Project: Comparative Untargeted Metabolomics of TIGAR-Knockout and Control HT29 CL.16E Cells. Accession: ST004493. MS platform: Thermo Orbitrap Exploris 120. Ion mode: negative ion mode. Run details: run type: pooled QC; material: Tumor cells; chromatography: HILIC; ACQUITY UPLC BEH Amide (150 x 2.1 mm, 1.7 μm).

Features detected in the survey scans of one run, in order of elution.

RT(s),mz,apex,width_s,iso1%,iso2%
470,771.2508,1.9e6,7,-,-
470,184.9679,1.7e6,2,-,-
470,416.8988,1.1e6,16,-,-
470,237.9322,1.1e6,16,-,-
470,824.2330,1.0e6,7,-,-
470,878.2086,9.1e5,11,134,-
470,783.7482,8.4e5,4,-,-
470,803.0690,8.2e5,6,-,-
470,910.2007,7.7e5,6,-,-
470,360.8941,6.5e5,5,-,-
470,321.9145,6.5e5,13,-,-
470,171.9604,6.0e5,14,-,-
470,73.9758,6.0e5,11,-,-
470,805.2410,5.9e5,3,-,-
470,930.1968,5.6e5,3,-,-
470,889.7124,5.3e5,11,-,-
470,853.2093,5.3e5,3,-,-
470,586.8171,5.0e5,16,-,-
470,730.7660,4.9e5,4,-,-
470,923.3605,4.8e5,4,-,-
470,983.6708,2.8e6,10,-,-
470,860.0461,2.4e6,8,-,-
470,931.6925,1.7e6,11,-,-
470,696.7694,1.3e6,5,-,-
470,611.8124,1.3e6,13,-,-
470,547.8279,1.3e6,14,-,-
470,845.2224,1.0e6,4,-,-
470,683.7737,9.4e5,5,71,-
470,482.8708,8.7e5,6,-,-
470,81.9910,7.2e5,10,-,-
470,963.1820,5.6e5,2,-,-
470,564.7912,5.4e5,3,-,-
471,227.9479,5.0e6,18,-,-
471,844.7207,4.7e6,12,-,-
471,480.8527,4.7e6,15,9,-
471,789.4035,2.9e6,11,-,-
471,908.7054,2.7e6,12,18,-
471,683.4392,2.4e6,11,-,-
471,314.8999,2.4e6,15,-,-
471,686.2765,2.4e6,10,-,-
471,202.9526,2.1e6,18,-,-
471,613.2980,1.8e6,12,-,-
471,718.2687,1.7e6,9,-,-
471,343.8958,1.4e6,15,-,-
471,633.7948,1.3e6,10,-,-
471,909.3668,9.8e5,2,-,-
471,645.2903,9.5e5,11,-,-
471,717.7767,9.4e5,5,-,-
471,944.3544,8.8e5,2,101,-
471,230.9475,8.8e5,15,-,-
471,737.4161,8.6e5,11,-,-
471,825.3938,8.1e5,7,-,-
471,895.7022,8.0e5,9,-,-
471,707.7697,7.8e5,3,-,-
471,354.8916,7.8e5,7,-,-
471,719.0950,7.8e5,9,-,-
471,211.9529,5.6e5,8,-,-
471,987.6650,5.3e5,4,-,-
471,201.0710,4.7e5,16,-,-
471,579.8106,5.4e6,12,-,-
471,1036.6529,4.2e6,12,23,-
471,362.8904,2.7e6,17,-,-
471,802.7345,2.6e6,8,14,-
471,698.2723,1.9e6,5,-,-
471,825.2266,1.7e6,9,145,-
471,277.9247,1.4e6,19,-,-
471,204.9706,1.3e6,18,-,-
471,699.7723,1.1e6,10,-,-
471,91.6367,1.0e6,12,-,-
471,749.7606,7.6e5,5,-,-
471,449.8603,7.5e5,9,-,-
471,522.8633,6.8e5,6,-,-
471,936.0131,6.8e5,5,-,-
471,677.7840,6.7e5,5,-,-
471,838.7249,6.4e5,2,-,-
471,706.7800,6.4e5,5,-,-
471,361.9064,6.3e5,5,-,-
471,917.6985,5.5e5,5,-,-
471,931.3579,5.4e5,7,-,-
471,383.8885,5.3e5,2,-,-
471,929.7056,5.3e5,3,-,-
471,864.7171,2.9e6,14,-,-
471,739.2585,1.7e6,10,-,-
471,507.8354,1.5e6,15,-,-
471,156.9550,1.3e6,3,-,-
471,384.8752,1.2e6,5,-,-
471,808.0596,1.1e6,2,-,-
471,574.8196,9.0e5,11,-,-
471,752.7540,9.0e5,9,-,-
471,96.9774,8.2e5,2,-,-
471,89.0428,7.6e5,6,-,-
471,727.2497,7.0e5,3,-,-
471,995.6761,6.6e5,5,-,-
471,76.1976,6.5e5,10,-,-
471,163.9634,6.3e5,6,-,-
471,272.9217,6.1e5,11,-,-
471,911.7010,5.8e5,5,-,-
471,608.7897,5.4e5,14,-,-
471,714.7534,5.4e5,3,-,-
471,295.4053,5.4e5,3,-,-
